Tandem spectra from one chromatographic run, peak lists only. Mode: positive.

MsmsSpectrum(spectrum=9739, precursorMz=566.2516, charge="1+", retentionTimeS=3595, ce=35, peaks=[(421.2844, 100), (439.3160, 83), (549.3334, 68), (550.3949, 60), (261.0591, 31), (493.3282, 25), (420.3531, 19), (438.5258, 18), (492.2484, 12), (474.1805, 7), (308.1571, 7), (505.2343, 7), (419.4391, 6), (179.0226, 6), (274.0815, 6), (368.2221, 6), (422.2025, 5), (292.2538, 5), (257.1850, 5), (464.3678, 4), (184.0172, 4), (389.3901, 4), (506.1910, 4), (388.6865, 3)])

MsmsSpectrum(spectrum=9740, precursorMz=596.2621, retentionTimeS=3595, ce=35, peaks=[(564.3283, 100), (467.3154, 22), (578.3701, 20), (435.3325, 12), (577.3581, 11), (417.3643, 6), (449.3877, 5), (489.3040, 4), (521.2453, 4), (277.2242, 3), (579.3074, 3)])

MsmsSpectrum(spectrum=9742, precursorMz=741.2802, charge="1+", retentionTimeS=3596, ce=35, peaks=[(594.3505, 100), (723.3459, 82), (724.4257, 60), (595.3563, 59), (612.3309, 39), (613.3632, 18), (320.0974, 8), (611.5621, 6), (449.2007, 6), (666.3639, 5), (577.2259, 5), (667.4305, 5), (705.3534, 4), (706.3006, 3), (434.3940, 3)])

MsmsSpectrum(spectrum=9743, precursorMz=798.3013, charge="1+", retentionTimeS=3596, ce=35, peaks=[(669.3373, 100), (651.3548, 50), (670.4164, 44), (652.4413, 31), (594.2129, 20), (780.4172, 18), (781.4697, 15), (723.2886, 10), (595.2390, 7), (576.4028, 7), (724.3426, 6), (577.3734, 5), (566.4064, 4), (705.3177, 4)])

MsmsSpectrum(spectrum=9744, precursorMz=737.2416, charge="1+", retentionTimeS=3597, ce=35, peaks=[(271.1105, 100), (719.3627, 96), (718.5198, 64), (486.1818, 39), (714.4439, 39), (641.6685, 37), (692.6179, 27), (701.3991, 24), (618.9924, 24), (693.8622, 22), (366.2153, 22), (503.4649, 22), (303.2916, 20), (430.2770, 20), (663.1890, 19), (392.6701, 19), (519.0135, 19), (556.5477, 18), (724.7430, 17), (497.4390, 17), (551.3832, 17), (560.6594, 17), (715.2964, 17), (486.7873, 16), (590.9446, 16), (606.1468, 16), (608.5230, 15), (542.2287, 15)])

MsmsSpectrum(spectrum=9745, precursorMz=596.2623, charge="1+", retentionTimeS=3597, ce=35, peaks=[(564.2324, 100), (467.3063, 27), (578.2774, 21), (435.3571, 18), (577.3537, 11), (521.3026, 6), (489.2216, 4), (546.2621, 4), (417.2524, 4), (277.1599, 4), (559.1622, 4), (448.8363, 3)])

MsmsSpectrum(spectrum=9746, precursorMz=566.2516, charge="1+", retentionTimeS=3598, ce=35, peaks=[(421.3481, 100), (549.2763, 56), (439.4254, 49), (550.3085, 41), (438.8160, 26), (420.4399, 23), (493.4490, 18), (261.2361, 18), (178.9880, 9), (492.6714, 8), (274.1577, 5), (422.2617, 5), (506.2618, 4), (293.1834, 4), (389.3387, 4), (388.3656, 4), (419.2720, 4), (292.2526, 4), (308.1347, 3), (474.2939, 3), (257.1962, 3)])

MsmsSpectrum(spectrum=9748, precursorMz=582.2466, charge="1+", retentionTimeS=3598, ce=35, peaks=[(435.2933, 100), (453.1718, 88), (564.3490, 62), (507.4453, 36), (306.0819, 25), (417.3166, 25), (299.1949, 24), (324.0686, 20), (275.2269, 19), (563.7112, 18), (191.0582, 17), (257.2567, 16), (311.1365, 15), (350.3258, 14), (332.2545, 13), (245.1017, 13), (365.1239, 12), (229.0355, 12), (291.2017, 12), (274.1773, 10), (309.2751, 10), (360.1814, 9), (546.3300, 9), (389.3387, 8), (489.2686, 8), (378.2593, 8), (436.2452, 8), (265.1176, 8)])

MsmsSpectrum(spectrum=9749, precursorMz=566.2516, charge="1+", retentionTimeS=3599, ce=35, peaks=[(548.3069, 100), (419.2272, 23), (437.2595, 13), (420.3144, 8), (473.3035, 8), (491.4370, 5), (259.1537, 5), (388.2974, 4), (272.1068, 4), (271.1052, 4), (291.1641, 4), (434.3027, 4), (367.3810, 4)])

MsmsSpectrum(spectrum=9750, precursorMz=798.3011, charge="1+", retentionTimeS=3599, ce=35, peaks=[(669.3212, 100), (670.3731, 51), (651.3286, 38), (652.3624, 24), (594.3022, 16), (780.3975, 15), (781.4371, 11), (595.3400, 10), (723.3398, 10), (724.3190, 7), (577.3723, 5), (576.2883, 5), (566.3804, 4)])

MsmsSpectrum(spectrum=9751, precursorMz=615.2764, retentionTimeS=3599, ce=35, peaks=[(596.3701, 100), (467.3079, 44), (597.4151, 42), (564.3534, 16), (468.3583, 16), (485.1863, 9), (565.2554, 5), (582.2729, 4), (486.3133, 3)])

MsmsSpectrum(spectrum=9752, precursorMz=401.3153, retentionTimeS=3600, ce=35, peaks=[(176.0806, 100), (342.2957, 27), (174.1073, 12), (188.0771, 9), (300.3199, 8), (272.2698, 6)])

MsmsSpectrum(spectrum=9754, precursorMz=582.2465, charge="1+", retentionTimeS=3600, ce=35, peaks=[(435.2875, 100), (453.2172, 95), (564.2141, 88), (507.3375, 47), (417.3002, 28), (306.0895, 25), (191.0106, 21), (324.1259, 20), (275.2401, 19), (311.1924, 18), (299.0771, 18), (332.2233, 17), (350.3223, 17), (309.2926, 16), (489.2401, 15), (257.2364, 15), (245.1115, 13), (378.2120, 11), (265.1738, 11), (365.2046, 10), (389.2997, 9), (360.1287, 9), (409.2418, 8), (273.9843, 8), (546.4106, 7), (229.1431, 7), (307.0939, 7), (436.2888, 6)])

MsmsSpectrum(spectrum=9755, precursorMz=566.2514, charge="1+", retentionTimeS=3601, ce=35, peaks=[(548.2371, 100), (419.2521, 30), (437.4011, 13), (420.2526, 9), (473.3507, 7), (271.0900, 6), (491.3740, 6), (388.2850, 5), (272.2091, 5), (367.3017, 5), (436.4277, 4), (434.2167, 3), (291.2362, 3), (549.1886, 3), (401.2935, 3), (259.2476, 3)])

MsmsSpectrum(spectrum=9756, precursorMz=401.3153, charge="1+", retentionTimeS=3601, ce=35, peaks=[(176.0785, 100), (342.3739, 22), (174.1290, 11), (188.0811, 9), (300.2442, 8), (272.2384, 7)])

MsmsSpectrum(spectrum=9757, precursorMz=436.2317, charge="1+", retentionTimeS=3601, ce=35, peaks=[(418.3189, 100), (318.2476, 42), (290.1707, 32), (417.5042, 12), (306.2206, 7), (217.0735, 6), (400.2616, 6), (362.8873, 5), (371.7462, 5), (300.2541, 5), (262.2054, 4), (288.2481, 3)])

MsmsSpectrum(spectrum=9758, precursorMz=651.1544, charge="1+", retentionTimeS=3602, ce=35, peaks=[(271.0800, 100), (519.1602, 59), (433.1696, 6), (632.6179, 5), (565.1008, 4), (403.2508, 3), (633.3898, 3)])

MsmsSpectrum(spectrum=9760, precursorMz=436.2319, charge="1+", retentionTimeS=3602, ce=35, peaks=[(418.2366, 100), (318.2049, 40), (290.1408, 26), (306.1807, 6), (217.0614, 6), (300.2932, 5), (262.0746, 4), (400.3184, 3)])

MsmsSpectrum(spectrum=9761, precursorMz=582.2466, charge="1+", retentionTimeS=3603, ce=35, peaks=[(453.1951, 100), (435.2367, 86), (564.2399, 66), (507.2999, 35), (436.2872, 23), (417.2563, 22), (311.1454, 22), (565.3203, 21), (454.2134, 18), (245.1157, 14), (257.2015, 14), (191.0361, 13), (489.3305, 13), (291.1781, 13), (306.0515, 12), (360.2174, 11), (332.1786, 11), (365.2873, 11), (275.1913, 11), (309.2418, 10), (378.1930, 9), (229.0978, 9), (508.3802, 9), (324.2644, 9), (350.2324, 9), (418.3250, 8), (299.2340, 8), (307.0947, 8)])

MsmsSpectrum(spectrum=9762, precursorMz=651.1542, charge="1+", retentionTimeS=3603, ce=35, peaks=[(271.1174, 100), (519.2113, 60), (433.1942, 7), (633.3428, 6), (632.3372, 4), (565.1299, 4)])

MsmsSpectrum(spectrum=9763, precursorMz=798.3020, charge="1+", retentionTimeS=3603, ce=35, peaks=[(670.4012, 100), (671.3398, 51), (669.5249, 25), (782.4377, 22), (652.3649, 22), (653.3666, 19), (595.2808, 18), (724.3895, 12), (781.4481, 11), (596.4038, 11), (594.3314, 6), (725.4636, 6), (651.3961, 4), (578.3106, 3), (567.3970, 3)])

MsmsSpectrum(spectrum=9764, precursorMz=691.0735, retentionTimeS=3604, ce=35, peaks=[(672.5906, 100), (673.3934, 33), (562.3986, 29), (615.2019, 28), (233.1575, 19), (402.3924, 19), (488.9778, 15), (543.7755, 15), (474.9391, 15), (658.4854, 14), (655.2437, 14), (436.3069, 14), (414.1832, 14), (611.6762, 14), (564.3564, 13), (595.5992, 12), (660.4106, 12), (676.4070, 11), (602.6083, 11), (646.4700, 11), (581.6179, 11), (624.8420, 10), (572.6053, 10), (383.2291, 10), (510.5965, 10), (617.7568, 9), (561.3388, 9), (657.5916, 9)])

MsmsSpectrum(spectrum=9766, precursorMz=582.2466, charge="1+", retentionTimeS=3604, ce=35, peaks=[(453.2208, 100), (435.2842, 89), (564.3207, 67), (507.3391, 48), (436.2651, 29), (565.2799, 26), (417.2679, 25), (454.2020, 25), (275.1967, 20), (190.9724, 19), (257.1861, 18), (311.1288, 18), (489.3624, 15), (309.2823, 15), (245.0995, 15), (365.0534, 13), (332.2560, 12), (360.2861, 12), (291.2909, 11), (350.2300, 11), (229.1660, 11), (508.3347, 10), (324.0897, 10), (306.2288, 10), (378.2466, 10), (546.4524, 9), (299.2371, 9), (231.1828, 8)])

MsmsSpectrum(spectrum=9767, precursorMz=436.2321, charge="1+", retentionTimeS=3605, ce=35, peaks=[(418.3123, 100), (318.1858, 46), (290.1780, 33), (419.2651, 22), (217.1170, 7), (319.2180, 7), (291.2923, 6), (300.2134, 6), (296.0969, 4), (262.2795, 4), (335.2406, 4), (189.1888, 3)])

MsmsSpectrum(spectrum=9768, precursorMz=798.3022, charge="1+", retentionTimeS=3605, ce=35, peaks=[(670.3715, 100), (671.3501, 48), (652.4096, 18), (782.4677, 18), (669.3494, 18), (595.3036, 17), (653.3919, 13), (724.4147, 9), (596.2599, 9), (781.3954, 8), (594.3079, 7), (725.3135, 6), (723.7665, 3), (651.4516, 3)])

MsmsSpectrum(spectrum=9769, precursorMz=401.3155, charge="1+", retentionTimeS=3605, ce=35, peaks=[(176.0788, 100), (177.0966, 19), (342.2927, 19), (174.0893, 12), (343.3784, 8), (188.0330, 7), (300.2202, 7), (272.2085, 4)])

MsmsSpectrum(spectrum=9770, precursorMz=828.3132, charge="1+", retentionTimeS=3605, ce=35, peaks=[(699.3806, 100), (796.4536, 56), (667.4256, 27), (810.1446, 14), (681.3530, 12), (624.3276, 9), (592.3635, 6), (649.5324, 5), (721.5204, 4)])

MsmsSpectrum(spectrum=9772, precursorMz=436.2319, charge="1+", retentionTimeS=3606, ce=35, peaks=[(418.3151, 100), (318.1862, 46), (419.3151, 42), (290.1910, 39), (319.2048, 14), (291.3159, 10), (217.1489, 9), (300.2686, 7), (335.0930, 6), (189.1558, 4), (262.2795, 4), (296.1808, 4), (272.2357, 4), (306.2385, 3), (400.2507, 3)])

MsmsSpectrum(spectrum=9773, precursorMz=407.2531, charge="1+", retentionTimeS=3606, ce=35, peaks=[(158.9646, 100), (389.2476, 74), (243.2073, 52), (129.9794, 32), (142.0383, 19), (231.2365, 17), (213.0711, 6), (345.3248, 4), (372.3627, 3), (147.0683, 3)])

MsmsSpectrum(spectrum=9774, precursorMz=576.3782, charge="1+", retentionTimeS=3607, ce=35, peaks=[(305.2802, 100), (176.9821, 40), (248.2231, 17), (329.3211, 16), (558.3405, 12), (312.3344, 10), (388.3121, 7), (426.4430, 6), (245.9234, 5), (383.4083, 4), (298.2641, 3)])

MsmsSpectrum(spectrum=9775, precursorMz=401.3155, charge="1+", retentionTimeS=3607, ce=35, peaks=[(176.0414, 100), (342.2675, 20), (177.1529, 17), (174.0301, 11), (188.0623, 9), (343.3174, 8), (300.2248, 6), (272.2147, 5)])

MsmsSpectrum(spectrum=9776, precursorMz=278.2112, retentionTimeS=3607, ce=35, peaks=[(195.2201, 100), (260.2051, 13), (231.1628, 9), (218.2481, 5)])

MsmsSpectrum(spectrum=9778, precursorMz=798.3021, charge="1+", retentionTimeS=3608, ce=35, peaks=[(669.3325, 100), (594.2775, 23), (651.3494, 17), (723.3164, 11), (780.3823, 7), (566.4456, 4)])

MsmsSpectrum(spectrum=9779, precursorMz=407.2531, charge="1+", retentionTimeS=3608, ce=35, peaks=[(158.9894, 100), (389.3709, 59), (243.2477, 45), (130.0175, 34), (141.9359, 19), (231.2527, 17), (213.1327, 8), (372.4036, 3), (344.3289, 3)])

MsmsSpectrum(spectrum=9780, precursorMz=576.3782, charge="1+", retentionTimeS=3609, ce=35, peaks=[(305.2203, 100), (400.4869, 52), (177.0668, 40), (248.2396, 19), (329.3587, 15), (331.3808, 13), (312.3032, 11), (558.4675, 7), (313.3838, 5), (426.4241, 4), (272.2876, 4), (383.4518, 4), (388.3387, 3)])

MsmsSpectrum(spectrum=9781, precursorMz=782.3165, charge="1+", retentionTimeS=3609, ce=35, peaks=[(635.3720, 100), (653.3366, 90), (764.4948, 30), (707.4111, 22), (578.3276, 22), (361.2667, 11), (560.3156, 10), (490.2189, 7), (404.2304, 6), (550.2918, 4), (472.3832, 4), (401.3661, 3), (617.4573, 3), (689.3544, 3)])

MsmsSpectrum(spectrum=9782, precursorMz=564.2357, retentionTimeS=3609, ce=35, peaks=[(435.2334, 100), (489.3339, 27), (546.3569, 17), (417.2399, 7), (343.2300, 6), (289.2247, 5), (547.3194, 5), (418.3053, 3)])

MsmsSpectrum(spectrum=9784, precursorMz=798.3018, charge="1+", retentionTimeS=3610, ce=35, peaks=[(669.3101, 100), (594.2865, 23), (651.3459, 17), (723.4097, 10), (780.3959, 7), (566.3503, 4)])

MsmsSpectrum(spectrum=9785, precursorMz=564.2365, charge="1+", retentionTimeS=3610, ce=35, peaks=[(435.2690, 100), (489.2874, 25), (546.3080, 14), (417.3420, 6), (289.2446, 5), (343.1805, 4), (547.4222, 4), (332.2880, 4)])

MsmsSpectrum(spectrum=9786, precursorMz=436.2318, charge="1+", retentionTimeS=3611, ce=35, peaks=[(419.2823, 100), (319.2039, 38), (420.3120, 34), (291.2292, 30), (318.2168, 12), (290.1867, 10), (320.1740, 9), (218.1762, 7), (292.2971, 7), (301.3514, 6), (217.1806, 4), (401.3807, 4), (263.2952, 4)])

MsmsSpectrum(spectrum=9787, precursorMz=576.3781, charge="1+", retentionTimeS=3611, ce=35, peaks=[(305.2004, 100), (400.4092, 49), (176.9702, 34), (248.1763, 23), (306.2648, 16), (329.3230, 16), (401.3536, 11), (331.3331, 11), (312.1654, 9), (313.3874, 8), (558.4764, 6), (245.9442, 6), (559.3536, 5), (426.3716, 5), (272.2913, 4), (178.0754, 4), (383.1832, 3)])

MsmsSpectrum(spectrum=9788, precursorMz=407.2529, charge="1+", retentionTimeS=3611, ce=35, peaks=[(159.0005, 100), (389.2751, 52), (243.1548, 39), (130.0099, 38), (390.2657, 29), (141.9237, 20), (231.1590, 15), (160.0825, 14), (244.1866, 13), (213.0529, 11), (232.2313, 4), (372.3134, 3), (131.0266, 3)])

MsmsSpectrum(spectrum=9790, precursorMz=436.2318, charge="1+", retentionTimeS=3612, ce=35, peaks=[(419.2924, 100), (319.2094, 38), (420.3473, 33), (291.2209, 32), (290.2406, 13), (318.1870, 12), (320.2934, 8), (292.2604, 7), (218.1747, 6), (301.2123, 6), (263.2597, 4), (273.2559, 4), (336.2970, 4), (401.4048, 4), (297.1138, 3), (217.1699, 3)])

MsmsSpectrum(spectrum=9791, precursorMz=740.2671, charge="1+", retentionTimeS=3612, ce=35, peaks=[(611.4211, 100), (593.3680, 39), (665.3484, 29), (722.3600, 14), (610.6583, 12), (435.2721, 6), (508.2044, 6), (465.1874, 5), (433.1761, 4), (721.4499, 4), (565.3221, 4), (575.5488, 4), (436.2427, 4), (493.4388, 3), (437.3331, 3)])

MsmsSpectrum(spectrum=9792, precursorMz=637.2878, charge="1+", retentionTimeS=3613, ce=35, peaks=[(619.3113, 100), (490.2484, 67), (472.3196, 47), (473.2567, 20), (404.3347, 20), (216.0208, 13), (491.3561, 13), (316.2935, 10), (233.1010, 8), (345.2666, 8), (455.3060, 6), (199.0146, 6), (575.4876, 5), (250.1039, 5), (508.1187, 5), (601.3944, 4), (298.1625, 4), (269.1116, 3), (318.2524, 3)])

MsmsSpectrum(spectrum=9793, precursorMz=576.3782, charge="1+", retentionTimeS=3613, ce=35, peaks=[(305.2128, 100), (400.4371, 50), (177.0004, 41), (306.3233, 18), (248.1427, 17), (401.4329, 14), (329.3624, 13), (331.2889, 13), (313.2439, 9), (312.3728, 8), (558.4543, 7), (426.3740, 5), (245.9728, 4), (559.5020, 4), (332.3497, 3), (178.1348, 3), (249.1702, 3)])

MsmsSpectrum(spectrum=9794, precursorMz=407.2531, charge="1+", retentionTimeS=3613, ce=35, peaks=[(159.0076, 100), (389.2907, 65), (243.1988, 39), (129.9551, 37), (390.2902, 22), (141.9956, 19), (231.1704, 16), (244.2568, 10), (213.0377, 9), (160.0144, 8), (372.1462, 3)])

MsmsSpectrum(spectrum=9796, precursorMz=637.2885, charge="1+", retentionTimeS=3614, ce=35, peaks=[(619.3508, 100), (490.3093, 63), (472.3109, 44), (473.3508, 22), (404.2273, 14), (491.3008, 13), (216.0603, 13), (199.0535, 10), (345.2193, 9), (316.2021, 8), (575.3817, 8), (250.0502, 7), (233.0142, 6), (455.3271, 5), (601.4175, 3)])

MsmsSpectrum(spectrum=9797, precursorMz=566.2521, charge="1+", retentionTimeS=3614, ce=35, peaks=[(548.2947, 100), (549.2921, 37), (437.2790, 29), (419.2318, 15), (436.4922, 10), (491.3497, 7), (438.2836, 5), (420.2703, 5), (473.3210, 4), (435.3064, 4)])

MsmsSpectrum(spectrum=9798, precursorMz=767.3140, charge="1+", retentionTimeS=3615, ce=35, peaks=[(749.5395, 100), (602.3504, 78), (620.4145, 75), (748.6877, 29), (473.3865, 22), (346.1799, 20), (619.4075, 18), (475.3305, 17), (491.4293, 15), (436.2197, 13), (638.3975, 11), (637.4822, 10), (601.3181, 10), (380.2192, 9), (731.3609, 7), (345.2662, 7), (705.5349, 6), (404.4934, 6), (362.2697, 6), (584.3965, 6), (277.0206, 5), (316.2025, 5), (427.3007, 5), (344.1508, 4), (418.4219, 4), (416.2248, 4), (318.3080, 4), (328.1025, 3)])

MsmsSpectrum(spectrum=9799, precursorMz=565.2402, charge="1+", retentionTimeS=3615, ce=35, peaks=[(435.2805, 100), (436.2869, 33), (489.2604, 19), (546.2773, 10), (490.3549, 9), (547.2979, 8), (271.1159, 7), (289.1163, 6), (548.4525, 5), (418.3024, 4), (343.3153, 3), (417.2939, 3), (433.1225, 3)])

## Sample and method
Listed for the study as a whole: Petroselinum crispum, blank sample
Instrument: LTQ-FT (Thermo Fisher Scientific)
Sample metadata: cultivar: Paramount; tissue: root; organism: Petroselinum crispum; treatment: cultivation shelf grown
Title: LC-MS analysis of parsley
Accession: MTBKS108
